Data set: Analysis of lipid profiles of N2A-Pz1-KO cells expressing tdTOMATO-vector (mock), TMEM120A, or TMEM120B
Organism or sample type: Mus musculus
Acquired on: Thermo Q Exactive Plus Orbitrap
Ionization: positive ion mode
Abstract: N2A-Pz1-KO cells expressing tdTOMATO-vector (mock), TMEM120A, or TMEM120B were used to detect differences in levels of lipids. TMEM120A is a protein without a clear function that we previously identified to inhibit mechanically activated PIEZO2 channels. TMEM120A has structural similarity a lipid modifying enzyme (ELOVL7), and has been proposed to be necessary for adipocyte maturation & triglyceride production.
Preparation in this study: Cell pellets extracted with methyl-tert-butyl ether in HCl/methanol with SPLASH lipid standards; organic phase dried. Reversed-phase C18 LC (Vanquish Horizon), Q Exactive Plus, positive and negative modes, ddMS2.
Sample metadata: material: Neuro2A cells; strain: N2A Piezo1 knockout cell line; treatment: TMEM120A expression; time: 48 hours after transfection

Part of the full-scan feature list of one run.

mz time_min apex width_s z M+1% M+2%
769.498 12.23 2.5e5 15 1 48 -
697.657 12.23 2.2e5 8 - - -
337.104 12.23 1.5e5 15 - - -
396.394 12.23 1.3e5 9 - - -
712.512 12.23 1.0e5 20 1 46 -
385.406 12.23 8.8e4 12 - - -
815.545 12.23 8.4e4 15 - - -
523.299 12.23 8.0e4 13 - - -
752.506 12.23 5.5e5 32 1 44 -
470.383 12.23 3.1e5 11 1 34 -
661.527 12.23 8.9e4 11 - - -
680.521 12.23 7.9e4 12 - - -
796.262 12.24 5.1e5 34 1 34 -
826.543 12.24 3.4e5 15 1 46 -
387.346 12.24 1.6e5 11 - - -
735.407 12.24 1.2e5 16 1 42 -
411.245 12.24 1.0e5 11 - - -
800.504 12.24 9.8e4 16 - - -
329.242 12.25 5.9e5 11 1 19 -
778.522 12.25 4.0e5 27 1 47 -
404.373 12.25 2.2e5 11 - - -
933.530 12.25 1.9e5 18 1 58 -
831.498 12.25 1.8e5 16 - - -
367.356 12.25 1.3e5 16 - - -
876.519 12.25 1.2e5 30 1 48 -
545.460 12.25 9.7e4 13 - - -
802.652 12.25 7.7e4 7 - - -
355.320 12.26 1.3e5 11 - - -
340.356 12.26 1.1e5 13 - - -
885.529 12.26 8.6e4 17 - - -
352.320 12.26 7.6e4 13 - - -
698.472 12.27 1.0e5 13 - - -
560.451 12.27 8.1e4 15 - - -
748.547 12.28 5.6e5 13 1 38 -
466.321 12.28 4.0e5 8 - - -
819.338 12.28 3.0e5 36 1 35 -
544.456 12.28 3.0e5 14 - - -
531.444 12.28 2.7e5 13 - - -
366.305 12.28 2.1e5 12 - - -
377.301 12.28 7.9e4 14 - - -
934.639 12.29 5.2e5 11 1 69 23
843.513 12.29 2.2e5 13 1 56 -
383.315 12.29 1.8e5 12 - - -
365.135 12.29 1.7e5 13 - - -
474.378 12.29 1.6e5 11 - - -
385.273 12.29 9.2e4 17 - - -
868.553 12.29 8.9e4 25 - - -
467.372 12.29 8.4e4 10 - - -
484.472 12.29 7.4e4 15 - - -
576.483 12.30 1.3e5 10 - - -
770.529 12.30 9.8e4 9 1 46 -
800.579 12.30 9.2e4 21 - - -
384.383 12.30 8.6e4 17 - - -
530.441 12.30 7.5e5 13 - - -
838.558 12.30 5.7e5 15 1 48 -
362.305 12.30 3.9e5 11 - - -
905.554 12.30 2.2e5 16 1 27 -
720.233 12.30 1.7e5 9 1 28 -
896.255 12.30 1.5e5 11 1 41 -
793.323 12.30 1.2e5 8 1 33 -
939.594 12.30 1.1e5 7 1 62 -
326.305 12.30 7.7e4 12 - - -
494.456 12.30 7.7e4 11 - - -
516.425 12.31 2.1e5 15 1 34 -
566.454 12.31 1.9e5 16 1 36 -
821.531 12.31 1.5e5 15 1 58 -
880.553 12.31 1.3e5 22 - - -
372.346 12.31 9.3e4 13 - - -
874.273 12.32 5.2e5 30 1 35 -
368.352 12.32 8.0e4 15 - - -
549.487 12.33 5.1e5 14 1 37 -
363.308 12.33 1.0e5 10 - - -
919.331 12.33 9.3e4 34 1 41 -
743.482 12.34 1.6e5 10 - - -
721.500 12.34 1.2e5 11 - - -
355.258 12.34 8.1e4 8 - - -
413.362 12.34 7.5e4 16 - - -
837.533 12.36 9.5e4 20 - - -
435.344 12.36 9.2e4 9 - - -
738.527 12.36 5.0e5 13 - - -
756.477 12.36 1.9e5 12 - - -
566.441 12.36 1.1e5 12 - - -
773.532 12.36 1.1e5 13 1 50 -
723.516 12.36 8.9e4 16 - - -
379.318 12.37 2.3e5 8 1 25 -
900.558 12.37 2.1e5 19 1 56 -
854.565 12.37 2.0e5 12 - - -
879.496 12.37 1.1e5 11 - - -
905.514 12.37 7.7e4 21 - - -
903.496 12.38 9.2e4 7 - - -
437.446 12.38 8.3e4 12 - - -
957.530 12.39 1.6e5 20 - - -
795.514 12.39 1.3e5 15 1 53 -
757.481 12.39 8.8e4 12 - - -
623.502 12.39 7.4e4 20 - - -
339.325 12.40 4.0e5 13 - - -
858.517 12.40 2.6e5 16 - - -
430.388 12.40 1.6e5 13 - - -
642.435 12.40 1.4e5 15 1 33 -
755.521 12.40 7.4e4 13 - - -
835.532 12.41 6.0e5 20 1 46 -
599.503 12.41 5.2e5 12 1 45 9
904.551 12.41 4.1e5 21 - - -
351.306 12.41 3.9e5 9 - - -
881.514 12.42 4.4e5 9 1 51 -
961.378 12.42 1.8e5 27 - - -
885.577 12.42 8.8e4 25 - - -
715.402 12.42 8.4e4 8 - - -
857.514 12.42 5.2e5 13 - - -
859.533 12.42 4.4e5 10 - - -
953.578 12.42 2.9e5 23 - - -
359.351 12.42 7.9e4 11 - - -
442.300 12.43 4.3e5 21 1 16 -
340.328 12.43 1.0e5 9 - - -
778.577 12.43 7.6e4 11 - - -
830.575 12.44 2.7e5 12 1 40 -
373.378 12.44 2.4e5 11 1 34 -
703.909 12.44 1.7e5 9 2 104 -
655.634 12.44 8.9e4 8 - - -
338.305 12.45 1.9e5 19 - - -
388.353 12.45 1.7e5 9 - - -
717.553 12.45 1.6e5 10 - - -
369.336 12.45 1.4e5 26 - - -
714.900 12.45 1.2e5 5 - - -
687.542 12.45 7.6e4 12 - - -
702.506 12.46 4.3e5 18 - - -
847.602 12.46 4.1e5 12 1 54 14
524.475 12.46 1.5e5 15 - - -
602.498 12.46 9.4e4 14 - - -
464.430 12.46 7.7e4 11 - - -
952.574 12.47 5.3e5 23 - - -
771.514 12.47 3.5e5 15 - - -
640.586 12.47 1.4e5 13 - - -
958.533 12.47 9.7e4 24 - - -
931.530 12.47 8.5e4 13 1 68 -
421.321 12.48 4.6e5 20 - - -
808.511 12.48 4.0e5 15 1 70 -
508.426 12.48 3.2e5 19 - - -
926.574 12.48 2.8e5 13 - - -
313.273 12.49 3.7e5 16 1 28 -
718.556 12.49 1.1e5 12 - - -
548.503 12.49 9.3e4 17 - - -
862.506 12.49 8.5e4 22 - - -
640.481 12.49 8.4e4 13 - - -
591.379 12.49 3.7e5 10 2 53 -
1181.750 12.49 2.4e5 11 1 56 28
884.529 12.49 2.3e5 32 - - -
643.429 12.49 1.8e5 11 1 39 -
890.655 12.49 1.3e5 9 1 60 -
975.394 12.49 9.3e4 25 - - -
649.518 12.49 8.8e4 11 - - -
621.448 12.49 8.6e4 13 - - -
751.538 12.49 8.2e4 12 - - -
697.524 12.50 3.5e5 11 1 39 -
887.552 12.50 2.1e5 11 - - -
929.511 12.50 1.7e5 9 1 71 -
927.577 12.50 1.7e5 10 - - -
782.493 12.50 1.5e5 15 1 41 -
792.537 12.50 1.0e5 21 1 62 -
354.372 12.50 9.8e4 15 - - -
466.379 12.50 8.9e4 21 - - -
523.471 12.51 4.2e5 13 - - -
677.549 12.51 4.0e5 12 - - -
639.478 12.52 3.6e5 13 - - -
478.367 12.52 2.2e5 12 1 44 -
722.495 12.52 2.1e5 11 - - -
703.509 12.52 1.8e5 22 - - -
766.522 12.52 1.4e5 21 1 47 -
602.370 12.52 1.4e5 8 2 69 -
584.488 12.52 1.1e5 14 - - -
804.539 12.53 1.7e5 25 - - -
791.306 12.54 5.8e5 33 1 35 -
840.522 12.54 2.3e5 23 - - -
450.357 12.54 2.1e5 23 - - -
955.593 12.54 1.5e5 25 - - -
534.487 12.54 1.1e5 11 - - -
431.262 12.54 7.5e4 15 - - -
755.555 12.55 4.1e5 14 1 45 -
772.517 12.55 1.7e5 16 - - -
840.594 12.55 1.7e5 27 - - -
397.382 12.55 1.0e5 11 - - -
763.567 12.55 7.9e4 11 - - -
397.367 12.55 7.3e4 17 - - -
749.532 12.55 7.1e5 15 - - -
791.561 12.55 3.3e5 16 - - -
594.472 12.55 1.9e5 11 1 41 -
706.929 12.55 1.4e5 9 - - -
840.574 12.55 1.2e5 20 1 70 -
355.335 12.55 1.2e5 13 - - -
379.356 12.55 9.3e4 15 - - -
786.630 12.56 4.6e5 13 - - -
705.926 12.56 3.4e5 11 2 76 -
445.367 12.56 1.2e5 12 - - -
758.580 12.56 1.2e5 10 - - -
628.456 12.56 7.9e4 11 - - -
834.527 12.57 3.7e5 13 - - -
731.521 12.57 2.9e5 12 1 41 -
477.368 12.57 9.9e4 22 - - -
782.589 12.57 9.3e4 11 - - -
713.510 12.57 9.2e4 12 - - -
742.560 12.58 4.5e5 11 1 52 13
393.333 12.58 2.0e5 10 - - -
614.381 12.58 1.5e5 11 2 61 -
867.576 12.58 9.8e4 20 - - -
790.558 12.59 6.9e5 16 - - -
787.634 12.59 2.1e5 11 1 23 -
536.503 12.59 1.3e5 10 - - -
841.525 12.59 1.2e5 18 - - -
752.540 12.59 1.0e5 22 - - -
569.540 12.59 1.0e5 11 - - -
699.370 12.59 9.7e4 30 - - -
962.381 12.59 8.9e4 30 - - -
849.547 12.59 8.8e4 12 - - -
371.351 12.59 8.7e4 12 - - -
442.388 12.59 7.6e4 20 - - -
383.330 12.60 2.6e5 13 1 29 -
820.605 12.60 2.4e5 13 - - -
777.554 12.60 2.1e5 13 - - -
737.422 12.60 1.6e5 16 1 52 -
647.464 12.60 1.1e5 17 - - -
765.610 12.60 1.0e5 10 - - -
626.214 12.60 9.7e4 10 - - -
723.499 12.60 8.4e4 11 - - -
748.510 12.61 1.5e5 12 - - -
935.546 12.61 1.4e5 14 - - -
631.449 12.61 9.6e4 11 - - -
856.566 12.61 7.3e4 4 - - -
930.589 12.61 5.2e5 17 1 48 -
395.399 12.61 1.9e5 11 1 26 -
799.534 12.61 1.5e5 11 1 39 -
829.562 12.61 1.0e5 7 - - -
367.335 12.61 7.7e4 17 - - -
409.237 12.61 7.5e4 48 - - -
815.561 12.61 7.5e4 12 - - -
610.470 12.62 2.4e5 13 - - -
739.566 12.62 2.4e5 16 1 25 -
416.409 12.62 1.4e5 11 - - -
833.513 12.62 1.1e5 12 - - -
553.501 12.62 8.4e4 9 - - -
669.446 12.62 8.0e4 14 - - -
630.446 12.63 3.2e5 10 - - -
665.494 12.63 2.3e5 16 - - -
759.543 12.63 1.3e5 15 - - -
461.398 12.64 3.0e5 11 1 34 -
487.375 12.64 1.3e5 11 - - -
699.926 12.64 9.2e4 6 - - -
738.563 12.65 6.0e5 13 - - -
845.552 12.65 3.2e5 11 1 54 -
716.521 12.65 3.2e5 17 - - -
552.497 12.65 2.1e5 9 - - -
828.558 12.65 1.8e5 12 - - -
819.511 12.65 1.0e5 15 - - -
805.541 12.65 1.0e5 22 - - -
932.597 12.65 7.8e4 12 - - -
604.387 12.65 7.7e4 5 - - -
664.490 12.66 5.6e5 15 - - -
433.330 12.66 4.8e5 21 - - -
798.532 12.66 4.7e5 16 - - -
431.178 12.66 4.4e5 11 1 36 -
828.535 12.66 4.1e5 19 - - -
954.590 12.66 2.8e5 23 - - -
821.552 12.66 1.0e5 14 - - -
862.578 12.66 9.1e4 9 - - -
566.514 12.66 9.0e4 12 - - -
408.310 12.66 8.5e4 10 - - -
602.522 12.67 2.7e5 17 1 29 -
399.346 12.67 2.2e5 25 - - -
702.493 12.67 1.1e5 10 - - -
589.518 12.67 1.1e5 15 - - -
510.451 12.67 9.1e4 12 - - -
749.514 12.67 8.9e4 7 - - -
482.504 12.67 8.9e4 9 - - -
432.368 12.67 8.3e4 11 - - -
861.548 12.68 4.0e5 18 1 51 -
739.526 12.68 2.5e5 13 - - -
666.602 12.68 1.3e5 13 - - -
436.362 12.68 1.1e5 11 - - -
387.394 12.68 9.7e4 11 - - -
911.564 12.68 9.0e4 10 - - -
401.341 12.68 8.7e4 14 - - -
653.999 12.68 8.4e4 59 - - -
413.362 12.68 8.4e4 10 - - -
808.559 12.68 7.0e5 15 1 21 -
839.546 12.68 5.8e5 12 - - -
634.480 12.68 5.7e5 13 1 37 -
810.526 12.68 5.1e5 32 1 72 -
883.530 12.68 3.0e5 18 - - -
862.651 12.68 9.9e4 13 1 54 -
494.565 12.68 7.9e4 12 - - -
740.543 12.69 2.5e5 10 1 51 -
762.563 12.69 1.4e5 18 - - -
636.459 12.69 1.1e5 11 - - -
601.518 12.70 6.6e5 18 - - -
723.540 12.70 5.5e5 9 1 48 -
566.417 12.70 4.4e5 12 1 34 -
364.319 12.70 2.3e5 10 - - -
488.430 12.70 1.2e5 11 - - -
823.578 12.70 8.6e4 6 - - -
760.546 12.70 8.1e4 14 - - -
745.497 12.70 7.7e4 5 - - -
876.667 12.70 7.4e4 12 - - -
829.539 12.71 2.1e5 19 - - -
537.483 12.71 1.5e5 9 - - -
842.573 12.71 1.3e5 13 - - -
585.523 12.71 1.1e5 11 - - -
823.546 12.71 1.0e5 12 - - -
736.511 12.71 9.9e4 18 - - -
820.226 12.71 9.5e4 10 - - -
889.597 12.71 9.4e4 9 - - -
495.404 12.71 8.0e4 21 - - -
728.509 12.71 7.9e4 9 - - -
871.568 12.72 6.1e5 13 1 51 -
916.589 12.72 1.2e5 13 - - -
344.294 12.72 1.0e5 11 - - -
723.516 12.72 8.5e4 9 - - -
956.605 12.73 2.1e5 17 1 67 -
794.532 12.73 1.0e5 15 - - -
612.542 12.73 9.8e4 15 - - -
536.479 12.74 3.6e5 11 - - -
888.594 12.74 2.0e5 7 - - -
434.334 12.74 1.4e5 17 - - -
893.549 12.74 9.9e4 10 - - -
763.566 12.74 9.3e4 7 - - -
892.302 12.74 8.0e4 6 - - -
786.526 12.74 5.7e5 23 1 46 -
435.359 12.74 3.6e5 11 - - -
1065.702 12.74 3.1e5 12 1 79 24
1087.684 12.74 1.5e5 7 1 63 -
823.295 12.74 1.2e5 18 - - -
896.585 12.74 1.1e5 26 - - -
522.464 12.75 3.7e5 11 - - -
395.349 12.75 1.0e5 9 - - -
390.393 12.76 2.9e5 10 - - -
690.506 12.76 2.8e5 18 1 45 -
568.357 12.76 1.6e5 11 - - -
738.490 12.76 1.5e5 16 1 44 -
1136.711 12.76 1.2e5 11 - - -
873.574 12.76 9.9e4 11 - - -
917.592 12.76 8.7e4 9 - - -
907.636 12.76 7.9e4 16 - - -
708.552 12.77 2.7e5 12 - - -
855.556 12.77 1.5e5 22 - - -
611.538 12.78 2.0e5 13 - - -
677.559 12.78 1.6e5 15 - - -
638.432 12.78 1.6e5 9 - - -
746.531 12.78 1.3e5 15 - - -
668.523 12.78 8.2e4 7 - - -
373.367 12.79 2.4e5 10 1 27 -
1135.708 12.79 1.9e5 8 - - -
711.539 12.79 1.6e5 7 - - -
769.566 12.79 1.5e5 16 - - -
774.526 12.79 1.2e5 11 - - -
391.397 12.79 1.0e5 7 - - -
568.860 12.79 9.2e4 15 - - -
385.414 12.79 8.2e4 9 - - -
974.266 12.79 7.4e4 19 - - -
771.513 12.80 6.0e5 11 1 51 -
685.550 12.80 5.6e5 10 1 33 -
764.507 12.80 2.7e5 19 1 43 -
908.583 12.80 1.4e5 19 1 57 -
533.355 12.80 1.4e5 11 - - -
911.563 12.80 1.2e5 4 - - -
520.399 12.80 1.1e5 10 - - -
535.399 12.80 1.0e5 12 - - -
866.609 12.80 9.0e4 18 - - -
715.510 12.80 7.7e4 7 - - -
531.444 12.80 7.4e4 6 - - -
764.578 12.81 7.0e5 13 1 46 -
341.360 12.81 2.6e5 11 - - -
854.553 12.81 2.3e5 24 - - -
834.574 12.81 1.7e5 6 - - -
829.582 12.81 1.6e5 9 - - -
791.625 12.81 1.5e5 14 - - -
1024.676 12.81 1.3e5 5 - - -
708.533 12.81 1.2e5 7 - - -
836.636 12.81 1.0e5 10 - - -
841.597 12.81 8.6e4 32 - - -
364.232 12.81 7.9e4 162 - - -
692.618 12.81 7.5e4 9 - - -
729.525 12.81 2.2e5 19 - - -
652.447 12.81 1.4e5 10 - - -
738.646 12.81 1.3e5 7 - - -
823.578 12.81 1.1e5 3 - - -
498.487 12.81 8.2e4 11 - - -
824.543 12.81 7.7e4 17 - - -
801.550 12.82 5.0e5 11 1 57 23
606.543 12.82 1.2e5 15 - - -
812.505 12.82 9.0e4 19 - - -
354.284 12.82 8.9e4 9 - - -
366.372 12.83 5.1e5 13 1 27 -
551.328 12.83 1.5e5 11 - - -
652.537 12.83 1.3e5 13 - - -
933.545 12.83 1.0e5 23 - - -
692.568 12.83 1.0e5 9 - - -
514.446 12.83 8.7e4 8 - - -
883.599 12.84 4.0e5 12 1 21 -
776.295 12.84 3.5e5 12 1 39 -
709.556 12.84 1.2e5 13 - - -
552.425 12.84 1.1e5 12 - - -
897.585 12.84 9.0e4 6 - - -
